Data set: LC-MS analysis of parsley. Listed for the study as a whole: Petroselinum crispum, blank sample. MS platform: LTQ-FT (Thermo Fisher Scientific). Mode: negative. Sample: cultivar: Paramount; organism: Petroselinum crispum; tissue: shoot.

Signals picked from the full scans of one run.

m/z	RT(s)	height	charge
509.152	2311	6.6e4	1
661.235	2311	2.4e4	1
391.198	2311	2.2e4	-
517.157	2313	6.2e4	1
761.288	2313	5.0e4	1
835.251	2313	3.4e4	1
526.227	2313	2.5e4	-
611.145	2313	2.3e4	1
843.258	2313	2.1e4	1
609.147	2313	1.9e4	-
491.177	2313	1.8e4	-
787.303	2315	6.7e4	1
375.166	2315	5.3e4	-
537.183	2315	2.4e4	-
817.277	2315	2.3e4	1
399.130	2315	2.0e4	-
607.189	2315	1.8e4	-
437.167	2317	9.2e4	1
833.309	2317	4.0e4	1
803.298	2317	2.9e4	1
1185.317	2317	2.3e4	1
719.277	2317	2.2e4	-
831.293	2317	2.0e4	1
687.197	2319	7.1e4	1
763.266	2319	6.3e4	1
501.162	2319	2.9e4	1
1163.332	2321	3.6e4	1
1189.383	2321	3.2e4	1
1187.368	2321	2.8e4	1
1087.262	2323	5.2e4	-
655.261	2323	5.1e4	1
581.607	2323	3.8e4	-
650.029	2323	3.2e4	-
769.219	2323	3.1e4	1
613.917	2323	2.5e4	-
671.257	2323	2.3e4	-
1051.215	2323	2.3e4	1
495.209	2323	2.3e4	1
552.527	2323	2.2e4	-
1233.375	2323	2.1e4	1
480.460	2323	2.1e4	-
1231.358	2323	1.9e4	1
1088.240	2325	8.4e4	2
383.193	2325	5.6e4	1
1451.825	2325	4.5e4	1
477.104	2325	3.0e4	1
1095.300	2325	3.0e4	1
725.180	2325	2.5e4	-
1011.209	2325	2.1e4	1
561.125	2328	5.1e4	1
581.596	2328	2.9e4	-
650.015	2328	2.3e4	-
480.451	2328	1.9e4	-
1159.338	2330	7.0e4	1
1263.364	2330	6.2e4	1
433.172	2330	3.4e4	1
557.188	2330	2.7e4	-
713.303	2332	7.0e4	1
1165.385	2332	6.4e4	1
1191.400	2332	3.7e4	1
1021.247	2332	3.5e4	-
389.182	2332	3.0e4	1
363.166	2332	3.0e4	-
470.161	2332	2.4e4	-
435.188	2332	2.0e4	-
971.377	2332	1.9e4	1
873.398	2335	3.2e4	1
711.287	2335	2.6e4	1
581.210	2335	2.5e4	1
821.381	2335	2.1e4	1
689.266	2335	2.0e4	-
651.157	2337	8.9e4	1
375.166	2337	4.6e4	-
1135.372	2337	2.5e4	1
825.339	2337	2.2e4	1
739.187	2337	2.0e4	1
699.251	2339	5.0e4	1
619.188	2339	4.3e4	1
593.151	2339	3.9e4	1
651.290	2339	3.9e4	1
827.189	2339	2.8e4	1
419.102	2339	2.8e4	-
605.285	2339	2.4e4	-
683.147	2340	6.0e4	-
385.114	2340	2.6e4	-
803.391	2340	2.0e4	1
665.194	2344	3.3e4	-
1239.435	2344	2.3e4	1
431.120	2344	1.8e4	-
817.219	2346	3.8e4	1
1163.384	2346	2.3e4	1
650.037	2346	2.1e4	-
684.150	2346	2.0e4	1
639.157	2348	4.2e4	1
1263.436	2348	2.8e4	1
845.214	2348	2.6e4	1
827.392	2348	1.9e4	1
565.250	2350	9.3e4	1
463.219	2350	9.3e4	1
335.135	2350	4.4e4	1
569.209	2350	1.9e4	1
503.178	2352	5.5e4	1
519.245	2352	3.4e4	-
1127.326	2352	2.7e4	1
489.162	2352	2.7e4	1
361.151	2352	2.5e4	-
431.156	2352	1.9e4	-
449.109	2353	5.1e4	1
791.334	2353	3.7e4	-
551.178	2353	3.6e4	1
517.157	2353	3.3e4	1
650.057	2353	2.3e4	-
524.207	2353	2.2e4	-
325.133	2356	3.0e4	-
563.162	2356	2.8e4	1
581.631	2356	2.6e4	-
526.240	2356	2.3e4	-
793.351	2356	2.0e4	1
613.944	2356	1.9e4	-
221.049	2358	4.1e4	-
805.313	2358	1.9e4	1
715.318	2360	5.9e4	1
460.129	2360	2.5e4	-
341.125	2360	2.2e4	1
845.272	2360	1.8e4	1
655.225	2362	9.1e4	1
563.235	2362	6.1e4	1
789.318	2362	3.9e4	1
591.193	2362	3.6e4	1
709.365	2362	2.0e4	1
895.418	2362	1.8e4	1
481.266	2364	5.1e4	1
839.391	2364	2.5e4	1
559.204	2364	2.3e4	-
483.209	2364	2.0e4	-
650.034	2364	1.9e4	-
835.324	2366	6.3e4	1
496.140	2366	3.4e4	1
549.165	2366	2.8e4	1
1027.330	2368	5.6e4	1
729.264	2370	8.3e4	1
1023.262	2370	7.8e4	1
305.107	2370	7.3e4	1
581.609	2370	2.4e4	-
355.104	2370	2.4e4	-
371.099	2370	2.2e4	1
526.218	2370	2.2e4	-
1391.302	2373	6.4e4	1
1203.363	2373	5.8e4	1
713.302	2373	4.4e4	1
447.094	2373	4.4e4	1
489.104	2373	3.6e4	1
583.204	2373	3.5e4	-
695.647	2373	2.3e4	-
371.135	2375	1.9e4	-
499.146	2377	2.0e4	1
857.200	2379	8.9e4	1
1077.331	2379	6.8e4	1
691.300	2379	6.6e4	1
1157.358	2379	4.6e4	1
699.253	2379	3.6e4	1
811.194	2379	2.0e4	1
385.187	2381	9.7e4	1
683.259	2381	4.8e4	1
817.386	2381	4.3e4	1
823.360	2381	2.5e4	1
603.233	2383	4.0e4	1
813.376	2383	3.7e4	1
437.167	2383	3.4e4	-
526.255	2383	3.2e4	-
613.963	2383	2.4e4	-
480.496	2383	2.3e4	-
690.701	2383	2.0e4	-
1015.443	2383	2.0e4	1
736.746	2383	1.8e4	-
889.392	2385	9.2e4	1
917.330	2385	4.9e4	1
679.152	2385	3.7e4	1
650.080	2385	2.6e4	-
581.639	2385	2.5e4	-
913.320	2385	2.5e4	1
650.067	2385	2.3e4	-
736.731	2385	1.8e4	-
1111.351	2387	9.0e4	1
969.418	2387	7.9e4	1
650.058	2387	2.6e4	-
985.414	2387	2.0e4	1
1187.367	2389	6.7e4	1
1107.341	2389	4.9e4	1
669.168	2389	4.3e4	1
449.167	2389	4.0e4	1
993.346	2389	2.8e4	1
581.654	2389	2.2e4	-
526.261	2389	2.0e4	-
353.182	2389	2.0e4	-
459.187	2391	7.1e4	1
477.104	2391	3.4e4	1
1233.373	2391	2.7e4	1
544.204	2391	2.5e4	1
695.316	2391	2.4e4	1
